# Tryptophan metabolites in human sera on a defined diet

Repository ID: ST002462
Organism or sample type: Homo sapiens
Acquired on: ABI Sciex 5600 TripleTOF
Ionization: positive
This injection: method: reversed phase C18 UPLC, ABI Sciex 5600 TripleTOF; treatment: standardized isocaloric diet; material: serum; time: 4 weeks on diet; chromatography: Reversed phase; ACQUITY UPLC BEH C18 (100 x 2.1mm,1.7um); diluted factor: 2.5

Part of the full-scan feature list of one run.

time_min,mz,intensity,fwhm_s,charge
7.17,121.111,1.6e2,11,-
7.17,91.061,1.6e2,16,-
7.17,218.046,1.5e2,18,-
7.17,181.140,1.5e2,9,-
7.17,145.062,1.5e2,11,-
7.17,101.950,1.3e2,23,-
7.17,225.983,1.3e2,21,-
7.17,223.090,1.2e2,11,-
7.17,103.963,1.2e2,11,-
7.17,384.345,1.1e2,14,-
7.17,113.116,1.0e2,16,-
7.17,107.960,1.0e2,23,-
7.17,138.991,1.0e2,32,-
7.17,223.155,1.0e2,21,-
7.17,133.941,9.8e1,14,-
7.17,110.018,9.6e1,25,-
7.17,241.167,9.4e1,14,-
7.17,234.115,9.3e1,18,-
7.17,175.994,8.9e1,25,-
7.17,141.083,8.7e1,21,-
7.17,217.883,8.1e1,25,-
7.17,230.200,7.4e1,11,-
7.17,81.944,7.1e1,18,-
7.17,135.056,7.1e1,23,-
7.17,89.067,6.9e1,14,-
7.17,172.011,5.2e1,18,-
7.21,71.934,2.4e2,34,-
7.21,188.075,1.2e2,21,-
7.21,221.137,9.2e1,21,-
7.21,85.001,6.2e1,28,-
7.21,155.096,4.6e1,21,-
7.25,132.056,9.4e2,11,-
7.25,233.001,6.8e2,9,-
7.25,258.008,2.4e2,9,-
7.25,148.054,2.4e2,7,-
7.25,187.077,1.8e2,32,-
7.25,265.129,1.6e2,7,-
7.25,392.332,1.1e2,9,-
7.25,278.164,9.3e1,16,-
7.25,116.081,7.2e1,14,-
